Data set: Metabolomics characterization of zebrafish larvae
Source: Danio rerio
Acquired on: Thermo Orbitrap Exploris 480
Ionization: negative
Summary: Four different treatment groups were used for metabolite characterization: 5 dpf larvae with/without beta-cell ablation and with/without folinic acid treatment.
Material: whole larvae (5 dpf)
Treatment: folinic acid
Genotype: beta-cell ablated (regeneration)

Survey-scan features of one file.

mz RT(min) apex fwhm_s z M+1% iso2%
466.227 2.10 2.9e5 3 - - -
464.105 2.10 2.9e5 3 - - -
249.032 2.10 2.9e5 3 - - -
299.259 2.10 2.9e5 3 - - -
265.075 2.10 2.9e5 3 - - -
298.112 2.10 2.9e5 3 - - -
346.133 2.10 2.9e5 10 - - -
332.154 2.10 2.8e5 3 - - -
316.159 2.10 2.8e5 3 - - -
284.096 2.10 2.8e5 3 - - -
295.122 2.10 2.6e5 4 - - -
79.956 2.10 2.5e5 3 - - -
229.181 2.10 2.4e5 3 - - -
255.033 2.10 2.4e5 3 - - -
501.036 2.10 2.4e5 3 - - -
305.125 2.10 2.4e5 3 - - -
241.087 2.10 2.3e5 2 - - -
257.176 2.10 2.3e5 3 - - -
314.939 2.10 2.3e5 5 - - -
326.188 2.10 2.2e5 3 - - -
396.185 2.10 2.2e5 4 - - -
412.253 2.10 2.2e5 4 - - -
446.258 2.10 2.2e5 3 - - -
230.577 2.10 2.1e5 4 - - -
518.243 2.10 2.0e5 6 - - -
299.186 2.10 2.0e5 3 - - -
501.289 2.10 1.9e5 3 - - -
288.055 2.10 1.9e5 3 - - -
232.546 2.10 1.7e5 3 - - -
216.854 2.10 1.7e5 3 - - -
260.096 2.10 1.7e5 2 - - -
420.242 2.10 1.6e5 8 - - -
283.243 2.10 1.6e5 4 - - -
412.179 2.10 1.6e5 3 - - -
126.028 2.10 1.6e5 3 - - -
247.810 2.10 1.6e5 10 - - -
368.154 2.10 1.5e5 4 - - -
407.317 2.10 1.5e5 5 - - -
543.300 2.10 1.5e5 2 - - -
283.155 2.10 1.5e5 4 - - -
311.151 2.10 1.5e5 6 - - -
257.212 2.10 1.4e5 3 - - -
590.389 2.10 1.4e5 2 - - -
374.037 2.10 1.4e5 5 - - -
361.588 2.10 1.4e5 6 - - -
81.809 2.10 1.3e5 4 - - -
500.105 2.10 1.3e5 6 - - -
229.144 2.10 1.2e5 5 - - -
149.994 2.10 1.2e5 8 - - -
162.023 2.10 1.2e5 3 - - -
216.011 2.10 1.2e5 4 - - -
312.254 2.10 1.2e5 4 - - -
434.257 2.10 1.2e5 4 - - -
324.128 2.10 1.1e5 3 - - -
248.060 2.10 1.1e5 7 - - -
179.038 2.10 1.1e5 3 - - -
218.997 2.10 1.1e5 4 - - -
188.002 2.10 1.1e5 5 - - -
444.243 2.10 1.0e5 7 - - -
244.985 2.10 9.3e4 17 - - -
188.039 2.10 8.9e4 4 - - -
165.023 2.10 8.8e4 17 - - -
395.220 2.10 8.7e4 6 - - -
195.139 2.11 3.2e5 5 - - -
161.022 2.11 7.2e4 8 - - -
423.221 2.12 1.7e5 6 - - -
363.209 2.12 1.6e5 6 - - -
160.936 2.12 6.8e4 17 - - -
256.029 2.14 2.2e5 6 - - -
223.134 2.14 1.6e5 8 - - -
473.312 2.14 8.7e4 6 - - -
275.165 2.16 6.2e5 4 1 21 -
137.024 2.16 5.9e5 6 - - -
277.217 2.16 4.8e5 6 1 18 -
224.541 2.16 4.3e5 6 - - -
172.958 2.16 4.2e5 4 - - -
135.895 2.16 3.5e5 3 - - -
296.096 2.16 2.5e5 4 - - -
153.992 2.16 2.5e5 11 - - -
271.155 2.16 2.4e5 8 - - -
265.181 2.16 2.3e5 7 - - -
159.066 2.16 2.3e5 6 - - -
315.233 2.16 2.1e5 4 - - -
329.143 2.16 2.0e5 7 - - -
295.155 2.16 2.0e5 12 - - -
348.148 2.16 2.0e5 6 - - -
368.130 2.16 2.0e5 6 - - -
351.204 2.16 1.9e5 9 - - -
269.140 2.16 1.8e5 7 - - -
236.078 2.16 1.7e5 6 - - -
132.900 2.16 1.6e5 3 - - -
275.202 2.16 1.6e5 6 - - -
243.197 2.16 1.4e5 12 - - -
239.108 2.16 1.3e5 5 - - -
137.892 2.16 1.3e5 7 - - -
295.134 2.16 1.2e5 6 - - -
359.181 2.16 1.1e5 8 - - -
158.939 2.16 1.1e5 7 - - -
343.227 2.16 1.1e5 3 - - -
115.076 2.16 1.1e5 6 - - -
201.113 2.16 1.0e5 6 - - -
247.170 2.16 1.0e5 13 - - -
224.804 2.16 1.0e5 5 - - -
350.037 2.16 9.6e4 4 - - -
234.158 2.16 8.6e4 6 - - -
153.869 2.16 8.6e4 8 - - -
239.202 2.16 8.5e4 6 - - -
251.202 2.16 7.8e4 3 - - -
353.270 2.16 7.4e4 5 - - -
362.165 2.16 7.2e4 4 - - -
289.181 2.16 7.1e4 12 - - -
114.934 2.16 6.8e4 6 - - -
163.113 2.16 6.7e4 6 - - -
160.893 2.16 6.2e4 18 - - -
295.228 2.17 6.4e5 6 1 22 -
283.228 2.17 3.4e5 6 - - -
293.212 2.17 2.6e5 6 - - -
207.103 2.17 2.3e5 6 - - -
311.259 2.17 2.3e5 6 - - -
223.570 2.17 1.9e5 4 - - -
294.081 2.17 1.4e5 6 - - -
666.086 2.17 1.3e5 152 1 42 -
242.221 2.17 1.3e5 10 - - -
339.290 2.17 1.2e5 6 - - -
251.165 2.17 1.0e5 12 - - -
525.253 2.17 9.3e4 4 - - -
438.195 2.17 9.3e4 6 - - -
325.275 2.17 9.0e4 6 - - -
79.958 2.17 8.9e4 8 - - -
228.993 2.17 7.8e4 5 - - -
87.009 2.17 7.7e4 24 - - -
321.244 2.17 6.7e4 5 - - -
75.009 2.17 6.0e4 5 - - -
271.933 2.18 1.9e5 6 - - -
442.190 2.18 1.2e5 6 - - -
545.315 2.19 2.4e5 6 1 24 -
357.150 2.19 1.9e5 7 - - -
180.034 2.19 9.6e4 5 - - -
300.012 2.19 9.0e4 5 - - -
82.954 2.19 7.9e4 4 - - -
173.006 2.19 7.6e4 4 - - -
319.228 2.19 7.4e4 5 - - -
323.221 2.19 7.2e4 6 - - -
345.022 2.19 6.9e4 3 - - -
641.382 2.19 6.5e4 4 - - -
603.390 2.19 6.0e4 6 - - -
591.390 2.20 5.1e5 6 1 40 -
322.169 2.20 4.2e5 16 1 22 -
213.186 2.20 2.9e5 7 - - -
193.123 2.20 1.8e5 4 - - -
322.239 2.20 1.7e5 7 - - -
587.359 2.20 1.5e5 3 - - -
459.296 2.20 1.4e5 6 - - -
193.160 2.20 1.3e5 5 - - -
281.212 2.20 1.2e5 9 - - -
325.238 2.20 1.1e5 7 - - -
778.421 2.20 1.1e5 3 - - -
361.163 2.20 8.5e4 3 - - -
497.338 2.20 6.2e4 3 - - -
348.022 2.20 6.0e4 4 - - -
372.053 2.21 7.1e5 5 - - -
299.202 2.21 6.7e5 5 1 19 -
577.374 2.21 6.4e5 5 1 39 -
375.052 2.21 5.8e5 5 1 14 -
299.259 2.21 4.5e5 6 1 23 -
227.997 2.21 4.3e5 4 - - -
313.181 2.21 4.1e5 4 1 24 -
305.249 2.21 3.5e5 8 - - -
431.265 2.21 3.5e5 6 1 20 -
270.207 2.21 3.2e5 6 - - -
445.281 2.21 3.1e5 6 - - -
267.233 2.21 3.0e5 8 - - -
220.147 2.21 3.0e5 4 - - -
164.074 2.21 2.6e5 7 - - -
351.220 2.21 2.5e5 5 - - -
257.176 2.21 1.9e5 4 - - -
301.239 2.21 1.8e5 10 - - -
249.186 2.21 1.8e5 10 - - -
355.264 2.21 1.8e5 10 1 33 -
389.091 2.21 1.6e5 5 - - -
153.982 2.21 1.6e5 5 - - -
383.280 2.21 1.5e5 5 - - -
306.252 2.21 1.3e5 7 - - -
309.207 2.21 1.2e5 5 - - -
389.068 2.21 1.2e5 4 - - -
331.150 2.21 1.2e5 3 - - -
215.129 2.21 1.1e5 4 - - -
246.008 2.21 8.4e4 5 - - -
147.019 2.21 7.3e4 10 - - -
341.270 2.21 6.8e4 5 - - -
192.017 2.21 6.4e4 5 - - -
189.052 2.23 5.8e5 5 - - -
260.060 2.23 3.8e5 4 - - -
365.270 2.23 2.8e5 5 - - -
281.176 2.23 2.4e5 8 - - -
207.139 2.23 2.4e5 6 - - -
185.155 2.23 2.2e5 7 - - -
244.138 2.23 2.2e5 7 - - -
264.091 2.23 2.0e5 3 - - -
417.159 2.23 1.8e5 4 - - -
